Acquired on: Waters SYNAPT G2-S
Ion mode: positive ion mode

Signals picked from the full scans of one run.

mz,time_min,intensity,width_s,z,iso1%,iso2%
207.9861,1.75,6.9e1,5,-,-,-
382.8345,1.76,2.1e2,3,-,-,-
277.8693,1.76,1.4e2,7,-,-,-
250.8783,1.77,3.4e2,3,-,-,-
241.1539,1.77,3.2e2,2,-,-,-
171.1475,1.77,2.7e2,8,-,-,-
213.8874,1.77,1.9e2,6,-,-,-
168.0873,1.77,1.8e2,6,-,-,-
112.9663,1.77,1.4e2,3,-,-,-
249.8773,1.77,1.1e2,3,-,-,-
293.8425,1.77,1.1e2,6,-,-,-
281.8422,1.78,2.5e2,4,-,-,-
173.9598,1.78,2.3e2,8,-,-,-
249.8694,1.78,1.7e2,7,-,-,-
329.8354,1.78,1.4e2,7,-,-,-
213.9204,1.78,1.0e2,7,-,-,-
286.0915,1.78,9.0e1,5,-,-,-
84.9592,1.79,4.4e2,9,-,-,-
208.9386,1.79,1.5e2,5,-,-,-
192.9362,1.79,1.4e2,8,-,-,-
236.8566,1.79,9.5e1,8,-,-,-
177.9474,1.79,3.5e2,17,-,-,-
313.2944,1.79,3.1e2,6,-,-,-
272.8410,1.79,1.9e2,5,-,-,-
138.9664,1.79,1.8e2,10,-,-,-
121.9709,1.79,1.5e2,7,-,-,-
136.0607,1.80,6.4e2,5,-,-,-
301.0720,1.80,3.0e2,3,-,-,-
137.9867,1.80,2.2e2,11,-,-,-
370.8143,1.80,1.8e2,4,-,-,-
327.8556,1.80,1.6e2,8,-,-,-
124.9549,1.80,1.1e2,11,-,-,-
562.1913,1.80,6.7e1,6,-,-,-
268.1017,1.81,7.7e2,5,-,-,-
275.8755,1.81,2.6e2,5,-,-,-
195.9287,1.81,2.6e2,3,-,-,-
191.9375,1.81,2.3e2,4,-,-,-
355.0705,1.81,1.3e2,7,-,-,-
308.8555,1.81,9.1e1,5,-,-,-
136.0615,1.82,6.7e2,5,-,-,-
99.9683,1.82,2.4e2,9,-,-,-
138.9710,1.82,1.2e2,5,-,-,-
141.9339,1.82,1.2e2,7,-,-,-
219.9331,1.82,1.0e2,7,-,-,-
145.9651,1.82,1.0e2,11,-,-,-
166.0710,1.85,7.2e2,6,-,-,-
192.9319,1.85,1.8e2,6,-,-,-
328.1214,1.86,1.6e2,7,-,-,-
170.9117,1.86,1.4e2,7,-,-,-
140.9227,1.86,1.3e2,9,-,-,-
114.9709,1.86,8.2e1,6,-,-,-
236.8506,1.87,3.2e2,6,-,-,-
223.9054,1.87,2.4e2,6,-,-,-
279.8589,1.87,1.9e2,9,-,-,-
413.2634,1.87,1.9e2,6,-,-,-
141.9827,1.87,1.2e2,14,-,-,-
151.9210,1.88,2.5e2,10,-,-,-
98.9835,1.88,2.1e2,8,-,-,-
149.0225,1.88,2.0e2,7,-,-,-
156.0757,1.88,1.8e2,6,-,-,-
139.9631,1.88,1.2e2,9,-,-,-
307.8583,1.88,1.0e2,11,-,-,-
104.0073,1.88,1.1e2,6,-,-,-
256.8686,1.88,8.7e1,4,-,-,-
258.8843,1.89,2.2e2,14,-,-,-
137.9631,1.89,1.9e2,7,-,-,-
247.8780,1.89,1.5e2,13,-,-,-
161.0959,1.89,5.9e1,3,-,-,-
218.9280,1.90,4.2e2,2,-,-,-
152.0558,1.90,1.6e2,3,-,-,-
220.8718,1.90,1.5e2,7,-,-,-
246.8623,1.90,1.4e2,4,-,-,-
328.8196,1.90,1.2e2,5,-,-,-
82.0139,1.90,1.0e2,6,-,-,-
288.8177,1.90,9.4e1,5,-,-,-
187.1248,1.91,2.4e2,8,-,-,-
138.9633,1.91,2.1e2,10,-,-,-
281.8538,1.91,1.6e2,3,-,-,-
391.2825,1.91,1.4e2,5,-,-,-
272.8465,1.91,1.4e2,3,-,-,-
280.0948,1.92,5.9e2,5,-,-,-
202.9620,1.92,1.0e2,10,-,-,-
293.8462,1.93,2.6e2,15,-,-,-
234.9051,1.93,2.3e2,6,-,-,-
201.8844,1.93,2.3e2,10,-,-,-
154.9419,1.93,8.6e1,5,-,-,-
138.9716,1.95,1.5e2,3,-,-,-
95.9728,1.95,1.4e2,2,-,-,-
173.0763,1.95,1.4e2,5,-,-,-
186.0745,1.95,1.2e2,2,-,-,-
216.8865,1.96,3.0e2,9,-,-,-
217.8593,1.96,2.8e2,4,-,-,-
230.8891,1.96,2.8e2,2,-,-,-
71.9285,1.96,2.2e2,3,-,-,-
149.9063,1.96,2.2e2,10,-,-,-
194.9302,1.96,1.4e2,5,-,-,-
236.8535,1.96,1.2e2,3,-,-,-
382.8399,1.96,8.0e1,4,-,-,-
370.8157,1.97,9.2e1,3,-,-,-
102.0128,1.97,1.8e2,4,-,-,-
277.8716,1.97,1.4e2,8,-,-,-
114.9685,1.97,1.1e2,3,-,-,-
199.1791,1.97,9.7e1,6,-,-,-
241.8809,1.98,3.8e2,1,-,-,-
152.9021,1.98,3.4e2,3,-,-,-
158.9593,1.98,3.0e2,2,-,-,-
236.9376,1.98,2.1e2,8,-,-,-
272.8386,1.98,1.5e2,4,-,-,-
275.8870,1.98,1.4e2,4,-,-,-
334.8195,1.98,1.2e2,2,-,-,-
117.9586,1.98,1.1e2,6,-,-,-
158.9492,1.98,7.6e1,5,-,-,-
167.9173,1.98,3.0e2,8,-,-,-
118.9199,1.98,2.9e2,5,-,-,-
140.9596,1.98,2.0e2,21,-,-,-
281.0984,1.98,1.9e2,2,-,-,-
270.9004,1.98,1.3e2,7,-,-,-
141.9579,2.00,7.8e2,40,-,-,-
328.9468,2.00,2.0e2,2,-,-,-
181.9873,2.00,1.4e2,10,-,-,-
138.9497,2.00,1.3e2,8,-,-,-
331.8248,2.00,7.8e1,6,-,-,-
177.9466,2.01,4.9e2,3,-,-,-
250.8690,2.01,2.0e2,6,-,-,-
173.0770,2.01,1.5e2,4,-,-,-
322.8686,2.01,1.4e2,6,-,-,-
161.9706,2.01,1.2e2,7,-,-,-
234.8962,2.02,3.5e2,7,-,-,-
249.8698,2.02,2.5e2,8,-,-,-
256.8702,2.02,1.2e2,4,-,-,-
348.1991,2.02,8.6e1,5,-,-,-
292.1978,2.02,7.0e1,6,-,-,-
149.0237,2.03,3.0e2,3,-,-,-
275.8759,2.03,1.4e2,9,-,-,-
236.8544,2.03,1.0e2,5,-,-,-
124.9545,2.03,6.3e1,4,-,-,-
152.0556,2.04,4.8e2,7,-,-,-
301.0753,2.04,2.2e2,6,-,-,-
258.8955,2.04,1.0e2,4,-,-,-
170.0951,2.04,9.2e1,7,-,-,-
191.9356,2.05,2.9e2,4,-,-,-
138.9156,2.05,1.2e2,6,-,-,-
169.9056,2.06,3.9e2,18,1,19,-
195.9268,2.06,2.2e2,9,-,-,-
335.8189,2.06,1.9e2,4,-,-,-
150.9103,2.06,1.6e2,3,-,-,-
263.9548,2.06,8.6e1,6,-,-,-
141.9341,2.06,2.1e2,2,-,-,-
268.9076,2.07,3.2e2,3,-,-,-
138.9638,2.07,1.7e2,2,-,-,-
393.1339,2.07,1.6e2,10,-,-,-
153.9101,2.08,2.4e2,4,-,-,-
138.9508,2.08,1.4e2,4,-,-,-
275.8849,2.09,2.3e2,5,-,-,-
156.8878,2.09,2.0e2,3,-,-,-
139.9631,2.09,1.2e2,5,-,-,-
167.9155,2.10,3.3e2,7,-,-,-
193.9177,2.10,3.3e2,8,-,-,-
217.8579,2.10,2.8e2,2,-,-,-
334.2609,2.10,1.9e2,4,-,-,-
101.9641,2.10,1.6e2,9,-,-,-
191.9317,2.10,1.5e2,4,-,-,-
262.8541,2.10,8.5e1,4,-,-,-
145.9272,2.11,1.7e2,3,-,-,-
230.8884,2.11,1.5e2,5,-,-,-
156.9627,2.12,4.7e2,5,-,-,-
71.9287,2.12,7.1e1,3,-,-,-
139.9867,2.13,3.0e2,6,-,-,-
137.9865,2.13,2.8e2,12,-,-,-
270.8938,2.13,2.3e2,4,-,-,-
161.0964,2.13,1.1e2,5,-,-,-
110.9593,2.13,7.0e1,5,-,-,-
334.2662,2.14,3.2e2,3,-,-,-
192.9308,2.14,2.2e2,6,-,-,-
130.0498,2.14,9.6e1,4,-,-,-
214.9156,2.14,8.1e1,6,-,-,-
272.8487,2.14,7.0e1,5,-,-,-
203.2215,2.14,5.4e1,4,-,-,-
153.9105,2.15,1.4e2,6,-,-,-
325.8576,2.15,1.0e2,6,-,-,-
138.0537,2.15,8.5e1,7,-,-,-
242.8816,2.15,8.5e1,6,-,-,-
234.8976,2.15,2.7e2,5,-,-,-
201.8857,2.15,2.2e2,5,-,-,-
157.9606,2.15,2.1e2,4,-,-,-
100.9314,2.15,2.0e2,13,-,-,-
301.0755,2.15,1.9e2,5,-,-,-
191.9145,2.15,9.0e1,5,-,-,-
197.9262,2.15,8.6e1,6,-,-,-
160.0744,2.16,1.1e3,5,-,-,-
229.1535,2.16,3.2e2,6,-,-,-
213.8874,2.16,2.3e2,3,-,-,-
234.8607,2.16,1.8e2,2,-,-,-
250.8977,2.16,1.5e2,6,-,-,-
177.1256,2.16,1.3e2,2,-,-,-
219.8974,2.16,1.3e2,5,-,-,-
333.8214,2.16,1.2e2,6,-,-,-
187.1229,2.16,1.2e2,3,-,-,-
184.0597,2.16,1.1e2,4,-,-,-
210.9305,2.17,2.1e2,7,-,-,-
